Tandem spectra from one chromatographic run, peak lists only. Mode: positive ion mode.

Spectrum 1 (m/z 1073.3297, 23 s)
[137.0453, 999] [138.0479, 70] [269.0873, 845] [270.0910, 99] [271.0919, 16] [537.1694, 107] [538.1702, 28]

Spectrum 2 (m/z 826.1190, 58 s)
[146.0583, 14] [188.0700, 273] [189.0724, 27] [205.0965, 141] [206.1008, 11] [622.0283, 999] [623.0328, 167] [624.0367, 26]

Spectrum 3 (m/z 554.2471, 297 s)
[536.2430, 50] [554.2446, 999]

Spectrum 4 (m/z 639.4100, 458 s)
[184.0710, 51] [639.4106, 999]

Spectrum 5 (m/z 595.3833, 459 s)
[184.0741, 188] [341.1790, 43] [592.3855, 38] [595.3831, 999]

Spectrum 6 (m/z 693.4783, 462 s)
[184.0737, 113] [208.1112, 17] [341.1800, 30] [387.2054, 17] [396.2435, 22] [690.5391, 18] [693.4785, 999]

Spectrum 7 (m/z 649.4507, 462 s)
[184.0742, 176] [185.0744, 11] [341.1735, 11] [646.4093, 14] [649.4530, 999]

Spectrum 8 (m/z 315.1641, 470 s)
[97.9659, 51] [110.9759, 64] [123.0119, 45] [128.9848, 70] [169.0561, 37] [185.0459, 42] [197.0460, 41] [207.0671, 39] [215.0597, 37] [225.0777, 48] [237.0856, 39] [243.0927, 58] [295.1153, 36] [315.1629, 999]

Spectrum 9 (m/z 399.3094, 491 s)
[175.0143, 110] [184.0743, 42] [231.0765, 57] [311.2903, 29] [317.1866, 26] [337.2017, 64] [341.1832, 30] [399.3095, 999]

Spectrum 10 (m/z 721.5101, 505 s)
[184.0350, 41] [184.0738, 999] [185.0760, 124] [337.2024, 106] [338.2116, 34] [373.2122, 138] [390.7645, 218] [391.2674, 49] [462.3395, 77] [463.3390, 43] [478.3308, 38] [495.2466, 36] [718.4275, 44] [721.5082, 723]

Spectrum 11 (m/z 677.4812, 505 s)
[149.1327, 12] [184.0734, 312] [185.0811, 18] [351.2269, 28] [353.2674, 52] [367.1946, 51] [368.1983, 26] [369.2293, 12] [677.4823, 999]

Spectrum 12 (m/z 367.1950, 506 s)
[97.9679, 51] [115.9757, 54] [125.0007, 63] [184.0739, 126] [209.0506, 66] [227.0610, 50] [264.2695, 72] [367.1963, 999]

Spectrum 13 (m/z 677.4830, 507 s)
[184.0735, 999] [185.0741, 56] [231.1433, 110] [331.2148, 66] [350.2582, 796] [350.7604, 297] [351.2373, 79] [351.2633, 79] [353.2678, 346] [359.2667, 34] [367.2013, 39] [369.2265, 39] [387.2480, 55] [677.4817, 619]

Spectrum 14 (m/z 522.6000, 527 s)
[184.0724, 109] [522.6002, 999]

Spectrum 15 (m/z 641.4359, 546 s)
[184.0692, 42] [209.8406, 33] [641.4362, 999]

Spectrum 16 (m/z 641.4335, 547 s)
[640.4267, 53] [641.4365, 999]

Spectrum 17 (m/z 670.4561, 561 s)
[184.0715, 55] [667.4124, 120] [668.4070, 64] [668.6203, 51] [670.4579, 999]

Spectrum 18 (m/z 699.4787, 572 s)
[184.0728, 227] [247.2409, 34] [265.2574, 40] [266.2830, 47] [279.2657, 61] [313.2721, 139] [314.2822, 38] [337.2742, 105] [339.2915, 665] [340.2933, 112] [364.2570, 100] [447.2939, 39] [561.5283, 79] [699.4783, 999]

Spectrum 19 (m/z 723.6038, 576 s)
[135.1164, 10] [164.0084, 9] [184.0734, 223] [185.0757, 22] [186.0838, 7] [337.2743, 23] [339.2883, 35] [361.2751, 10] [362.2755, 8] [585.5342, 9] [681.4882, 16] [721.5171, 7] [723.6041, 999]

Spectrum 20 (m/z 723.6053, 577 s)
[125.0009, 40] [184.0734, 999] [185.0793, 52] [279.2697, 36] [305.2857, 34] [337.2709, 83] [339.2882, 172] [361.2825, 37] [549.4964, 38] [681.4883, 46] [720.5973, 46] [721.4983, 31] [721.5941, 43] [723.6041, 958]

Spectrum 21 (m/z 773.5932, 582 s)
[125.0012, 18] [184.0735, 999] [185.0758, 116] [186.0785, 28] [332.2973, 11] [341.3064, 23] [629.5522, 179] [630.5549, 86] [631.5579, 25] [770.5976, 31] [773.5894, 31]

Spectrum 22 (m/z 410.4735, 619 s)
[184.0728, 138] [186.2210, 21] [214.2557, 23] [242.2860, 16] [410.4746, 999]

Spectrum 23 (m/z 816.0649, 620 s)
[86.0967, 11] [124.9990, 18] [184.0735, 999] [185.0769, 120] [186.0783, 25] [621.4269, 13] [673.5191, 55] [674.5248, 22] [812.6095, 34] [812.6702, 13] [813.6140, 12] [813.6903, 38] [814.5549, 70] [816.0650, 622]

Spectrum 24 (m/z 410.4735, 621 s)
[86.0981, 13] [125.0036, 17] [184.0728, 115] [186.2219, 21] [242.2843, 32] [410.4738, 999]

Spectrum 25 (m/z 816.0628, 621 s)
[86.0981, 22] [124.9991, 23] [184.0732, 999] [185.0767, 123] [186.0791, 35] [387.2898, 13] [673.5212, 71] [674.5245, 33] [812.6076, 23] [813.6843, 21] [814.5494, 48] [816.0649, 473]

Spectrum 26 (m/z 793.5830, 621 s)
[117.0910, 56] [146.9812, 113] [184.0740, 999] [185.0772, 78] [605.5463, 50] [648.5128, 44] [649.5099, 110] [655.5712, 200] [656.5701, 54] [731.5014, 72] [732.5051, 45] [733.5131, 86] [790.5773, 89] [791.5854, 45]

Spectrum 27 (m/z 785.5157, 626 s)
[146.9815, 208] [184.0733, 888] [185.0775, 69] [577.5185, 80] [599.5017, 114] [600.5074, 40] [603.5388, 66] [647.5073, 221] [648.5065, 65] [723.4963, 102] [724.5018, 75] [782.5689, 191] [783.5718, 115] [785.5156, 999]

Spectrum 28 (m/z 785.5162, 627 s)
[146.9819, 216] [184.0737, 864] [185.0766, 89] [577.5253, 89] [599.5037, 150] [600.5084, 65] [603.5389, 60] [647.5042, 209] [648.5060, 83] [723.4976, 157] [724.5026, 85] [782.5693, 216] [783.5753, 155] [785.5153, 999]

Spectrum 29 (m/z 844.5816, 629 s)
[117.0944, 17] [124.9986, 19] [146.9830, 26] [184.0729, 245] [186.1256, 22] [447.2968, 19] [575.5040, 17] [577.5330, 23] [662.5892, 24] [699.5455, 20] [700.5395, 37] [783.5779, 20] [786.5818, 21] [844.5831, 999]

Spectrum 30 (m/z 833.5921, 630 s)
[117.0915, 79] [157.1030, 70] [175.1328, 72] [184.0740, 999] [185.0776, 71] [233.1744, 82] [389.2509, 104] [447.2930, 121] [505.3365, 123] [563.3848, 102] [679.4634, 91] [695.4971, 74] [737.5036, 90] [773.5211, 93]

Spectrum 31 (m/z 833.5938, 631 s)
[117.0912, 209] [175.1318, 116] [184.0739, 999] [185.0765, 112] [186.1263, 107] [389.2564, 142] [447.2952, 196] [505.3376, 202] [563.3801, 175] [621.4221, 160] [680.4661, 99] [737.5038, 155] [795.5356, 101] [830.5717, 91]

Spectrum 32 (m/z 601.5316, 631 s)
[557.5067, 115] [599.5018, 46] [601.5283, 999]

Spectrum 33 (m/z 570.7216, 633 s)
[184.0715, 46] [570.7191, 999]

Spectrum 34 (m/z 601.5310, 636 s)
[557.5078, 127] [601.5301, 999]

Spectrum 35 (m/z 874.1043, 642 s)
[184.0734, 114] [186.1223, 23] [305.9850, 19] [447.2913, 17] [575.5036, 40] [577.5231, 39] [578.5231, 20] [603.5364, 42] [604.5469, 16] [621.4254, 20] [679.4573, 15] [871.7353, 163] [872.5875, 111] [874.1045, 999]

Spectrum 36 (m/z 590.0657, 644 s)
[587.5497, 115] [588.5549, 72] [590.0652, 999]

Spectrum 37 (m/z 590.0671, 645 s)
[309.2982, 27] [310.3074, 25] [314.2039, 25] [587.5466, 120] [588.5569, 93] [590.0658, 999]

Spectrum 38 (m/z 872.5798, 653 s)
[87.0446, 19] [184.0708, 35] [200.1203, 18] [475.2909, 25] [533.3223, 20] [575.5037, 31] [577.5196, 23] [591.3708, 29] [592.3876, 18] [603.5413, 42] [619.5413, 21] [869.7278, 19] [870.0997, 19] [872.5777, 999]

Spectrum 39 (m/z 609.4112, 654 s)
[280.2648, 41] [607.5229, 60] [609.4141, 999]

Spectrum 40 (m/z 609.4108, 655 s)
[115.9644, 27] [249.0617, 20] [280.2677, 21] [310.3088, 19] [389.2538, 22] [447.2968, 19] [563.5554, 23] [607.5240, 37] [609.4128, 999]

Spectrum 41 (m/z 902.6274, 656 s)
[186.1221, 18] [389.2505, 20] [447.2906, 20] [505.3372, 21] [563.3838, 14] [602.5291, 15] [679.4588, 29] [737.5096, 16] [795.5515, 16] [873.0853, 15] [898.7673, 41] [899.7635, 88] [900.7663, 46] [902.6257, 999]

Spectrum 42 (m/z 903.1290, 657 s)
[117.0911, 15] [184.0739, 12] [186.1228, 12] [389.2562, 13] [447.2872, 12] [563.3850, 11] [621.4300, 13] [679.4581, 15] [737.4962, 16] [795.5577, 15] [899.7720, 45] [900.7532, 28] [901.6078, 29] [903.1265, 999]

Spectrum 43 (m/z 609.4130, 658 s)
[409.2714, 20] [438.2863, 18] [447.2938, 20] [505.3375, 19] [563.3843, 21] [606.4227, 14] [607.4247, 15] [607.5296, 19] [609.4132, 999]

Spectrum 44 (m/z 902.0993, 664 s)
[87.0431, 16] [175.1328, 14] [184.0738, 15] [417.2472, 25] [475.2883, 20] [533.3326, 25] [591.3713, 26] [649.4108, 24] [707.4531, 16] [765.5184, 22] [898.7556, 135] [899.6191, 18] [899.7729, 52] [902.1011, 999]

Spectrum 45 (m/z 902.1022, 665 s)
[87.0444, 17] [157.1239, 14] [417.2451, 14] [475.2890, 26] [533.3314, 24] [591.3757, 17] [649.4119, 26] [707.4514, 16] [765.4937, 16] [881.5760, 15] [898.7581, 68] [899.6172, 17] [899.7696, 49] [902.1008, 999]

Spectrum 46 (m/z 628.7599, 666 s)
[117.9598, 35] [513.2599, 31] [625.3832, 48] [628.7624, 999]

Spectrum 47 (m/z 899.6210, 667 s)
[87.0457, 169] [321.2434, 99] [417.2472, 97] [475.2871, 190] [533.3328, 123] [591.3670, 140] [649.4174, 108] [707.4575, 151] [765.5036, 262] [823.5449, 126] [878.5969, 109] [879.0905, 92] [897.7532, 999] [899.6210, 169]

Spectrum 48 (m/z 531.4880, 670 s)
[529.3808, 24] [531.4875, 999]

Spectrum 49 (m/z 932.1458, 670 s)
[175.1337, 19] [184.0737, 45] [206.1436, 11] [389.2527, 20] [447.2903, 11] [505.3372, 18] [679.4691, 21] [680.4672, 12] [737.5055, 29] [930.6307, 72] [932.1474, 999]

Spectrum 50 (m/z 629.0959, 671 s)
[175.1341, 10] [389.2469, 8] [447.2931, 22] [467.3144, 14] [505.3425, 13] [563.3782, 16] [585.5383, 14] [621.4265, 13] [626.3777, 8] [627.5394, 8] [629.0959, 999]

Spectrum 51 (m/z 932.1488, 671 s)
[115.0736, 13] [117.0903, 11] [184.0749, 17] [389.2480, 13] [447.3021, 15] [505.3404, 14] [563.3810, 15] [621.4236, 13] [679.4746, 14] [782.5607, 10] [929.6515, 11] [930.6241, 162] [932.1465, 999]

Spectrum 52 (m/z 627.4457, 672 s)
[313.1981, 209] [342.2192, 189] [380.2470, 211] [389.2497, 164] [409.2747, 332] [409.7702, 220] [447.2973, 303] [525.3517, 228] [621.4176, 195] [624.0393, 999] [624.3839, 790] [625.0400, 232] [625.3090, 315] [625.3896, 371]

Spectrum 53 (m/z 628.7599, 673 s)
[313.1950, 13] [380.2462, 9] [389.2469, 9] [409.2664, 10] [438.2908, 23] [438.7903, 9] [447.2976, 8] [505.3384, 13] [563.3737, 15] [585.5321, 12] [621.4088, 10] [625.3087, 18] [626.3152, 12] [628.7606, 999]

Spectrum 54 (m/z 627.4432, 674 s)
[174.0665, 206] [186.1269, 188] [389.2544, 465] [409.2678, 303] [447.2888, 284] [505.3365, 213] [612.7316, 184] [613.0804, 195] [621.4139, 261] [624.0383, 999] [624.3777, 638] [625.3088, 452] [625.3895, 268]

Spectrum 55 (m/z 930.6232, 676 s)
[99.0821, 11] [184.0717, 12] [200.1205, 23] [475.2907, 12] [591.3779, 20] [649.4166, 21] [650.4193, 11] [708.4601, 13] [765.4890, 12] [823.5399, 13] [908.1198, 11] [928.1472, 27] [928.6412, 18] [930.6212, 999]

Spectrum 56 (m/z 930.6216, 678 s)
[87.0442, 19] [184.0739, 19] [200.1214, 12] [417.2455, 20] [475.2878, 16] [533.3309, 27] [589.3789, 12] [591.3774, 31] [707.4579, 18] [765.4943, 17] [766.4824, 12] [823.5448, 15] [928.6408, 16] [930.6204, 999]

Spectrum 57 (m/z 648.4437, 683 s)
[252.2684, 15] [264.2670, 72] [282.2772, 24] [313.2038, 12] [438.2877, 16] [447.2925, 14] [525.8526, 15] [632.0824, 14] [632.6377, 12] [648.4437, 999]

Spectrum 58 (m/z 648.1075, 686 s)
[117.0918, 9] [215.1476, 10] [252.2707, 17] [264.2693, 92] [265.2740, 15] [282.2785, 18] [389.2576, 12] [409.2658, 22] [438.2878, 16] [447.2915, 12] [467.8133, 10] [505.3305, 14] [563.3809, 15] [648.1077, 999]

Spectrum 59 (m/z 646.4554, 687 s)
[264.2690, 999] [282.2829, 311] [380.2454, 346] [389.2518, 264] [409.2685, 286] [409.7684, 257] [438.2982, 282] [447.2956, 456] [467.3150, 246] [505.3254, 306] [525.3516, 282] [632.0911, 429] [632.4330, 505] [643.5192, 255]

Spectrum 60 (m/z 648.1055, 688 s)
[252.2670, 15] [264.2701, 98] [265.2703, 12] [282.2810, 13] [389.2534, 10] [409.2686, 15] [438.2909, 12] [447.2988, 13] [563.3790, 9] [632.0858, 17] [632.4225, 13] [632.6366, 12] [632.7585, 9] [648.1073, 999]

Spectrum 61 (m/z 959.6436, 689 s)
[87.0468, 18] [200.1213, 17] [244.1632, 12] [417.2493, 18] [418.2543, 12] [533.3276, 20] [591.3713, 24] [649.4097, 14] [707.4683, 21] [765.5046, 16] [823.5355, 19] [957.1557, 15] [958.0107, 14] [959.6416, 999]

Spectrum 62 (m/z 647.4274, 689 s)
[264.2706, 231] [265.2737, 54] [282.2802, 47] [313.1973, 37] [389.2613, 29] [409.2744, 44] [467.3109, 35] [505.3360, 46] [563.3840, 34] [621.4222, 47] [632.0793, 31] [632.4302, 53] [632.7577, 39] [647.4219, 999]

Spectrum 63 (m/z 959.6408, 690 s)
[157.1225, 14] [417.2404, 17] [621.4188, 14] [649.4120, 20] [707.4622, 20] [737.5152, 18] [765.4927, 20] [766.5078, 15] [823.5400, 22] [881.5706, 13] [957.1599, 24] [957.6469, 15] [959.6427, 999]

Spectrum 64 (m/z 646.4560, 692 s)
[264.2674, 999] [331.2128, 253] [351.2238, 290] [380.2504, 227] [409.2704, 315] [632.0910, 295] [632.7508, 340]

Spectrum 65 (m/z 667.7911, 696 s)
[651.7751, 50] [667.7881, 999]

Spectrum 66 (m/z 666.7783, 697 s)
[417.2433, 55] [447.2955, 49] [651.4314, 53] [651.7687, 55] [652.1038, 74] [663.4536, 57] [666.7729, 999]

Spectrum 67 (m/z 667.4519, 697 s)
[438.2892, 17] [539.3503, 14] [591.3815, 16] [651.7757, 28] [652.1082, 20] [667.4542, 999]

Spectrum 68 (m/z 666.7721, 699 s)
[115.9632, 23] [215.1461, 25] [409.2642, 29] [447.3065, 30] [452.2918, 26] [467.3205, 30] [475.2917, 39] [481.3094, 24] [496.3285, 37] [524.3525, 30] [651.4559, 76] [651.7715, 54] [652.1149, 26] [666.7744, 999]

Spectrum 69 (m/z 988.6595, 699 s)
[475.2921, 32] [591.3760, 31] [707.4633, 29] [988.6640, 999]

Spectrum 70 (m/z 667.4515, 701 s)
[117.0958, 11] [385.2422, 8] [389.2508, 8] [409.2687, 12] [475.2877, 8] [496.3243, 10] [505.3379, 9] [510.8323, 8] [646.4281, 9] [651.4356, 31] [651.7769, 22] [652.1008, 10] [663.2565, 8] [667.4510, 999]

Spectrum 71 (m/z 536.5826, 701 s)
[256.2671, 20] [282.2778, 51] [284.2974, 52] [285.3005, 23] [426.7968, 19] [536.5797, 999]

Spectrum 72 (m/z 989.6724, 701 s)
[87.0442, 30] [533.3365, 30] [591.3734, 32] [765.4727, 26] [986.1845, 32] [987.6850, 37] [989.6726, 999]

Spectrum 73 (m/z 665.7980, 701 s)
[409.2704, 335] [423.2668, 450] [438.2918, 292] [438.7916, 342] [447.2884, 470] [467.3098, 309] [475.2875, 480] [496.3393, 447] [505.3372, 296] [649.4124, 394] [651.4354, 999] [651.7744, 654] [652.1059, 384] [663.4882, 309]

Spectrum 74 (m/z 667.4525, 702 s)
[117.0936, 8] [351.2249, 8] [409.2680, 10] [417.2471, 8] [438.2914, 8] [447.2916, 10] [467.8116, 10] [481.3073, 8] [496.3425, 9] [505.3362, 9] [651.4376, 21] [651.7752, 21] [652.1036, 16] [667.4542, 999]

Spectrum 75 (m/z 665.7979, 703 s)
[389.2527, 343] [409.2715, 370] [409.7684, 408] [417.2538, 401] [429.2839, 370] [447.2892, 333] [467.3152, 309] [468.3198, 306] [496.3267, 476] [511.3342, 333] [651.4374, 999] [651.7717, 989] [652.1063, 323] [663.4523, 350]

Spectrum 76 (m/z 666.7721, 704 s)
[117.0903, 36] [389.2465, 48] [409.2714, 41] [438.2960, 29] [467.3140, 45] [475.2872, 27] [496.3385, 32] [554.3727, 35] [621.4151, 28] [651.4295, 45] [651.7781, 57] [652.1035, 48] [652.4410, 38] [666.7714, 999]

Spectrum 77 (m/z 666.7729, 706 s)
[380.2390, 72] [389.2523, 49] [439.2026, 64] [447.2911, 78] [495.2213, 47] [495.2693, 140] [496.8404, 46] [551.3227, 143] [552.3303, 87] [563.3751, 63] [651.4323, 73] [651.7733, 65] [664.4630, 63] [666.7723, 999]

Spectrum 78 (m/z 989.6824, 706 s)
[988.6652, 650] [989.1594, 624] [989.6836, 999]

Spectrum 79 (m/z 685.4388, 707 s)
[685.4380, 999]

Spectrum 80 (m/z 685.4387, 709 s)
[685.2522, 6] [685.4383, 999]

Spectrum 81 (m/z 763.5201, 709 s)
[59.0651, 13] [101.0388, 12] [101.0711, 999] [102.0734, 50] [184.0738, 501] [185.0774, 36] [607.3859, 11] [623.5038, 105] [624.5084, 45] [625.5134, 15] [663.4592, 13] [705.4964, 11] [760.5898, 53] [761.5984, 28]

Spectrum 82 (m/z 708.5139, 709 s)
[439.2044, 115] [495.2672, 517] [496.2680, 201] [497.2759, 72] [551.3315, 918] [552.3340, 368] [607.3950, 956] [608.3957, 420] [609.3987, 76] [663.4560, 999] [664.4598, 423] [665.4662, 112] [705.4714, 97] [708.5154, 85]

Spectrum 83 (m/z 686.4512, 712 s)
[394.2448, 15] [670.7867, 35] [671.1127, 35] [671.4594, 29] [683.4265, 27] [683.9526, 15] [684.4468, 32] [684.5112, 15] [686.4512, 999]

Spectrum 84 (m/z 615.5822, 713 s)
[612.3868, 25] [615.5824, 999]

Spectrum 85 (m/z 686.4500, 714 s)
[452.2935, 14] [533.3253, 22] [597.8861, 14] [655.7851, 15] [667.7917, 14] [670.7826, 65] [671.1208, 39] [671.4609, 22] [671.7872, 22] [683.4390, 33] [684.4352, 32] [686.4537, 999]

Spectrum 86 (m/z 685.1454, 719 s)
[87.0440, 191] [313.2024, 232] [380.2497, 193] [409.2668, 247] [438.2915, 171] [467.3026, 212] [496.3268, 175] [615.4973, 999] [616.5012, 230] [670.7798, 388] [671.1179, 455] [671.4489, 269] [671.7887, 186] [683.4358, 455]

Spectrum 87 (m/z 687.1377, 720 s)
[380.2493, 21] [409.2710, 7] [438.2870, 16] [447.2895, 8] [467.3081, 10] [525.3455, 8] [563.3740, 8] [616.5007, 8] [670.7589, 8] [671.1175, 17] [671.4734, 9] [684.4464, 12] [685.4415, 72] [687.1379, 999]

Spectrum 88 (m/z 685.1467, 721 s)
[175.1328, 643] [380.7540, 500] [389.2485, 627] [438.2930, 547] [438.7980, 457] [447.2914, 526] [467.3054, 914] [615.4974, 999] [616.5139, 590] [670.7801, 409] [671.1298, 622] [679.4568, 468] [683.4468, 829]

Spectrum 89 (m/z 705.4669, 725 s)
[423.2649, 51] [686.8056, 124] [687.1297, 119] [687.4703, 59] [687.8090, 43] [690.1276, 49] [690.7987, 63] [705.4695, 999]

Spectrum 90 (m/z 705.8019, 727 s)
[452.2885, 44] [481.3121, 31] [533.3324, 27] [641.5163, 39] [686.8008, 67] [687.1328, 39] [687.4743, 27] [690.1426, 51] [690.4621, 59] [690.7911, 47] [705.7999, 999]

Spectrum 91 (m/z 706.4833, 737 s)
[467.8080, 24] [496.8362, 17] [690.1281, 22] [706.4842, 999]

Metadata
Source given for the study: food metagenome
MS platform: maXis
Study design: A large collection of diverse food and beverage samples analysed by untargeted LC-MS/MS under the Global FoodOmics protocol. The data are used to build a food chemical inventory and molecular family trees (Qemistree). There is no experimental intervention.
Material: small trout 14
Method: dilution 5x
Dataset: GFOP - subsets - Qemistree
MassIVE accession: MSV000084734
